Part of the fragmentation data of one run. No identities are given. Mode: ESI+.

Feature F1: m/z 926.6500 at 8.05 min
926.6456:999 107.0857:6 105.0701:5 93.0702:6 81.0703:6

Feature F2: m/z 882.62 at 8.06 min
882.6240:948 881.6208:999

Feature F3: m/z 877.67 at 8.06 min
133.0867:213 117.0917:50 97.1021:50 90.0639:55 89.0606:999 87.0450:151 85.1021:202 83.0864:49 73.0657:104 71.0865:287 69.0709:51

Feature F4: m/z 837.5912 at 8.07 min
837.5908:999

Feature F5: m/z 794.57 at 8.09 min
794.5693:823 793.5662:999

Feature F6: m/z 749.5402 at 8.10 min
749.5402:999

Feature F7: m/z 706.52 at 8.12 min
706.5163:906 705.5129:999

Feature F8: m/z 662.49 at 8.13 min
662.4901:863 661.4865:999

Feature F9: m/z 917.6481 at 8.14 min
549.3893:177 481.3329:300 463.3176:220 413.2666:176 395.2552:101 381.2766:275 329.2092:216 329.1741:119 327.1925:186 313.2131:546 311.1989:98 297.1815:383 285.1830:157 261.1461:187 259.1666:189 257.1523:79 245.1515:821 243.1368:164 229.1202:999 217.1203:273 193.1195:152 191.1046:158 177.0890:479 161.0577:167 160.0863:97 159.0783:177 125.0584:94 80.0238:84

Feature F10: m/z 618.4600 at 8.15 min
618.4636:999 95.0860:6 93.0704:10 81.0705:7

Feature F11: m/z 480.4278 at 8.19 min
133.0865:227 97.1021:43 89.0605:999 85.1020:210 73.0658:53 71.0864:290 69.0709:50 57.0709:287

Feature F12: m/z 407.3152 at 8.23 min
197.1169:43 180.1100:64 179.1068:999 161.0962:471 135.1170:221 133.1013:539 123.1171:59 121.1015:60 121.0651:122 119.0860:71 109.1016:106 107.0859:473 105.0703:75 95.0860:95 93.0704:219 81.0704:84 69.0705:42

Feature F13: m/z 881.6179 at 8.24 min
881.6130:999 597.4309:14 441.3713:10 121.1015:9 119.0863:10 107.0862:12 105.0704:10 95.0862:14 93.0705:10 81.0705:17 67.0550:8

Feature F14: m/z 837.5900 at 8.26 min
837.5873:999 552.3085:6 133.1015:9 119.0859:11 109.1017:12 107.0858:14 105.0705:8 95.0860:10 81.0704:16

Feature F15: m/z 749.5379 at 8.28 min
749.5334:999 464.2552:14 463.2524:10 236.1498:9 159.1173:9 147.1171:8 145.1016:6 135.1169:7 133.1016:10 121.1016:10 119.0860:9 109.1014:8 107.0856:12 105.0704:7 95.0859:13 93.0704:13 81.0703:11

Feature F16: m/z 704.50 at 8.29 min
704.5001:999 420.2281:9 419.2248:38 164.0932:22

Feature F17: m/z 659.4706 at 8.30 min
659.4705:999 376.2036:9 375.1988:31

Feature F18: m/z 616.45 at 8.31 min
616.4485:999 331.1733:30

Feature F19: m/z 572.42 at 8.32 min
572.4214:999 288.1487:7 287.1465:32

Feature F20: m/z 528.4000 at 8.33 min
528.3956:999 243.1205:31

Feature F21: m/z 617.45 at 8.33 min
617.4556:999 332.1768:10 331.1732:11 107.0860:10 95.0859:11 93.0705:10 81.0705:11

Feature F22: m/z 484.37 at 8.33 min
484.3692:999 199.0938:17 63.9257:31

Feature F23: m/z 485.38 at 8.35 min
485.3776:999 89.0602:7

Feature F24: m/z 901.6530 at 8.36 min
701.5060:163 549.3906:175 481.3285:258 465.3344:269 413.2649:230 397.2728:395 381.2761:213 365.2462:178 345.2032:286 329.2076:456 327.2286:205 313.2137:449 313.1769:236 311.2941:260 297.1826:259 261.1461:302 259.1671:309 245.1512:999 245.1148:160 229.1201:685 217.1203:240 191.1042:224 177.0887:703 175.1097:236 161.0575:266 160.0863:187 93.0316:166 80.0238:167

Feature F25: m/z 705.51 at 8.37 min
705.5117:999 164.0932:42 145.1012:5 93.0705:10 81.0706:11

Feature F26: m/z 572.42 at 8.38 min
572.4213:999 287.1465:40 89.0602:14 81.0704:11

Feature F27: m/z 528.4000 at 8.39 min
528.3953:999 243.1198:27 89.0601:14

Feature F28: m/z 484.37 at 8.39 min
484.3694:999 199.0943:19 95.0860:15 89.0601:27 81.0705:12

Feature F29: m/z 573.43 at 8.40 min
573.4323:999 145.1017:5 109.1015:10 95.0859:9

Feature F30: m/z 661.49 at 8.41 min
661.4849:999 93.0704:11 81.0704:9

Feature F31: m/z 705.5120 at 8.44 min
705.5117:999 164.0929:20 119.0861:6 95.0863:11 81.0705:6

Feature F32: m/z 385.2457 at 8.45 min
385.2461:296 274.1229:71 273.1203:999 160.9951:761 118.9735:62 102.0125:383 71.0862:45

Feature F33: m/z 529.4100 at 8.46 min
529.4065:999 95.0860:14 93.0703:10 81.0704:11

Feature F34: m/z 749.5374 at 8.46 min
749.5334:999 159.1174:6 135.1168:6 133.1013:7 123.1171:6 121.1013:6 109.1013:7 107.0859:8 101.0712:5 95.0858:18 93.0702:12 85.0765:6 81.0702:19 69.0705:6

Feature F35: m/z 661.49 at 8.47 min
661.4854:999 133.1014:11 133.0860:5 95.0860:6 89.0602:19 81.0705:11 71.0862:6 57.0706:6

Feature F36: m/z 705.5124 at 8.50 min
705.5113:999 164.0937:14 121.1014:6 95.0861:11 93.0705:6 89.0603:5 81.0705:12

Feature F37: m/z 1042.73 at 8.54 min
1042.7313:999 1041.7286:894

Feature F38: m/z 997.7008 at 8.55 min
997.7005:999

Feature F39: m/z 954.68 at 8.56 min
954.6778:999 93.0705:5 81.0705:5

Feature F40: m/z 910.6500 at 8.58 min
910.6519:999 909.6489:873

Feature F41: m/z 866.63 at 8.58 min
866.6251:999 865.6216:918

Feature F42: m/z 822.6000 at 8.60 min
822.6006:999 821.5974:899

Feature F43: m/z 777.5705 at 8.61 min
777.5695:999

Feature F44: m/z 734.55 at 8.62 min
734.5474:790 733.5439:999

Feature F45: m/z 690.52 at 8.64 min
690.5209:795 689.5177:999

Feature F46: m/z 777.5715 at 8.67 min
777.5704:999 159.1175:9 133.1016:8 121.1017:9 119.0862:8 112.0874:8 109.1019:11 107.0859:14 105.0705:11 95.0861:19 93.0704:12 81.0704:18 69.0705:8 63.9339:19 63.9302:11

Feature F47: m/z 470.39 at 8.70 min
470.3902:820 469.3868:999

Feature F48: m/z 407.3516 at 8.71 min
389.3420:105 193.1222:73 175.1122:97 149.1326:72 147.1169:97 141.0545:91 137.0597:84 135.1169:89 133.1013:103 125.0599:999 123.1171:127 121.1013:89 119.0860:82 111.1171:91 109.1015:209 107.0860:102 99.0445:984 97.1016:176 95.0860:370 93.0702:63 89.0601:67 85.1017:108 83.0860:241 81.0704:256 71.0861:164 69.0705:288 57.0706:275 55.0550:91

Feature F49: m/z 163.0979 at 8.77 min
163.0978:990 146.0712:42 140.0818:64 136.0870:495 123.0805:73 122.0715:999 121.0763:63 121.0638:95 113.9639:105 107.0859:44 95.0608:115 82.0531:41 81.0453:754 54.0346:959

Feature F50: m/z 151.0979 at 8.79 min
151.0978:999 135.0916:50 134.0714:152 124.0872:167 123.0919:34 122.0714:78 111.0795:665 110.0835:70 110.0717:509 109.0765:166 109.0655:34 108.0560:34 107.0606:32 97.0765:58 95.0607:54 93.0704:42 93.0451:36 84.0561:66 83.0609:97 82.0657:70 81.0452:36 70.0658:30 69.0454:149 68.0501:139 68.0331:28 67.0298:85 56.0502:39

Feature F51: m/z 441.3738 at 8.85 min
271.2429:173 257.2254:199 245.2263:178 217.1955:150 189.1640:160 177.1635:134 175.1486:240 163.1483:193 161.1328:234 151.1112:127 149.1326:316 147.1164:292 137.1326:549 135.1169:488 133.1013:365 123.1172:560 121.1015:621 119.0856:278 111.1171:269 109.1016:816 107.0859:723 105.0702:129 97.1016:161 95.0860:999 93.0703:230 83.0860:191 81.0705:531 69.0705:254

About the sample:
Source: Euphorbiaceae
MS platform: Q-Exactive Plus
Study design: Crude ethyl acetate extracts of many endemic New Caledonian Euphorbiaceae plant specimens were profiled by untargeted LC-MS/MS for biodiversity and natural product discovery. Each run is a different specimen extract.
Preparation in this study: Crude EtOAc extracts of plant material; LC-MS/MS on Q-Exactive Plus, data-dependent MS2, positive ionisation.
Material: plant crude extract
Setting: New Caledonia
Method: Q-Exactive Plus, ddMS2, positive mode
Extract: ethyl acetate
Project: New Caledonian Euphorbiaceae part2
Accession: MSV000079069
